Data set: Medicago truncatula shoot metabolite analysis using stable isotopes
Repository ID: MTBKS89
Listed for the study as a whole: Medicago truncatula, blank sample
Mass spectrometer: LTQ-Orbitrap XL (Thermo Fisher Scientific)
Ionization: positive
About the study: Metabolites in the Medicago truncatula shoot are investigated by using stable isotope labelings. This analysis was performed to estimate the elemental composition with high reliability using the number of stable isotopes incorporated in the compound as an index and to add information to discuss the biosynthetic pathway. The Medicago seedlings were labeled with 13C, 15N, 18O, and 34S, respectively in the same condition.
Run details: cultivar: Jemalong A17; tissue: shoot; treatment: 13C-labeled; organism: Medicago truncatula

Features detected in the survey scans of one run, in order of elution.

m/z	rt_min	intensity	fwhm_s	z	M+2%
984.570	26.71	1.9e5	10	1	-
681.386	26.71	1.8e5	12	1	-
541.406	26.71	1.8e5	10	-	-
980.557	26.71	1.8e5	12	-	-
542.410	26.71	1.7e5	10	-	-
667.397	26.71	1.7e5	10	-	-
524.349	26.71	1.7e5	10	-	-
540.403	26.71	1.7e5	10	-	-
988.553	26.71	1.7e5	12	1	54
539.400	26.71	1.6e5	10	-	-
800.443	26.71	1.5e5	10	1	57
833.464	26.71	1.5e5	12	-	-
538.396	26.71	1.5e5	10	-	-
543.413	26.71	1.4e5	31	-	-
834.468	26.71	1.3e5	12	-	-
476.337	26.71	1.3e5	10	-	-
499.221	26.71	1.3e5	12	2	-
106.610	26.71	1.3e5	10	-	-
803.453	26.71	1.3e5	12	1	46
671.411	26.71	1.2e5	10	1	-
537.393	26.71	1.2e5	10	-	-
819.448	26.71	1.2e5	7	-	-
668.401	26.71	1.2e5	10	-	-
992.417	26.75	6.0e5	10	1	15
107.070	26.75	1.5e5	12	-	-
831.280	26.84	2.9e5	12	1	57
830.277	26.84	2.9e5	12	-	-
829.274	26.84	2.8e5	12	-	-
828.270	26.84	2.1e5	12	-	-
827.267	26.84	1.7e5	10	-	-
989.494	26.84	1.4e5	22	-	-
549.297	26.88	1.7e5	10	-	-
548.293	26.88	1.6e5	10	-	-
547.290	26.88	1.5e5	10	-	-
550.300	26.88	1.4e5	10	-	-
546.287	26.88	1.2e5	10	-	-
1027.616	26.96	3.9e5	10	1	91
1026.612	26.96	3.5e5	10	-	-
1025.609	26.96	2.9e5	10	-	-
1024.606	26.96	2.3e5	10	-	-
987.481	26.96	2.1e5	10	1	-
1045.646	26.96	2.1e5	10	1	58
1023.602	26.96	1.6e5	10	-	-
1043.639	26.96	1.6e5	10	1	-
1042.636	26.96	1.4e5	10	-	-
1022.599	26.96	1.4e5	17	-	-
711.281	27.00	2.4e5	10	2	-
975.518	27.00	1.4e5	10	-	-
1251.566	27.00	1.4e5	10	1	-
1400.635	27.00	1.2e5	10	1	-
659.371	27.04	1.4e5	12	-	-
660.375	27.04	1.4e5	12	1	56
658.368	27.04	1.3e5	12	-	-
657.365	27.04	1.2e5	12	-	-
494.247	27.08	2.7e5	9	-	-
495.250	27.08	2.6e5	9	-	-
496.253	27.08	2.4e5	9	-	-
478.223	27.08	1.8e5	9	-	-
493.243	27.08	1.6e5	9	-	-
477.220	27.08	1.5e5	9	-	-
497.257	27.08	1.4e5	9	-	-
631.277	27.08	1.4e5	9	-	-
479.227	27.08	1.3e5	9	-	-
675.366	27.16	2.8e5	11	-	-
676.370	27.16	2.6e5	9	-	-
674.363	27.16	2.6e5	11	-	-
673.360	27.16	2.4e5	11	-	-
672.356	27.16	2.4e5	11	-	-
677.373	27.16	1.9e5	11	-	-
670.350	27.16	1.9e5	11	-	-
648.276	27.16	1.9e5	11	-	-
125.986	27.16	1.5e5	97	-	-
678.376	27.16	1.5e5	9	1	-
669.346	27.16	1.5e5	11	-	-
649.279	27.16	1.4e5	9	-	-
647.272	27.20	2.4e5	11	-	-
671.353	27.20	2.0e5	11	-	-
524.204	27.20	1.6e5	11	-	-
668.343	27.20	1.2e5	11	-	-
263.608	27.23	1.6e5	11	-	-
534.323	27.27	6.6e5	8	-	-
509.240	27.27	6.1e5	8	-	-
537.333	27.27	5.2e5	8	-	-
492.275	27.27	5.1e5	8	1	-
488.261	27.27	4.5e5	8	-	-
997.559	27.27	4.5e5	8	1	39
996.556	27.27	4.4e5	8	-	-
995.553	27.27	4.3e5	8	-	-
502.278	27.27	4.2e5	8	-	-
533.319	27.27	4.0e5	8	-	-
994.549	27.27	4.0e5	8	-	-
264.611	27.27	3.4e5	8	-	-
255.081	27.27	3.1e5	8	-	-
256.084	27.27	3.0e5	13	-	-
265.113	27.27	3.0e5	8	2	-
257.088	27.27	2.9e5	8	-	-
487.258	27.27	2.8e5	8	-	-
993.546	27.27	2.7e5	8	-	-
129.128	27.27	2.5e5	8	-	-
264.109	27.27	2.3e5	11	-	-
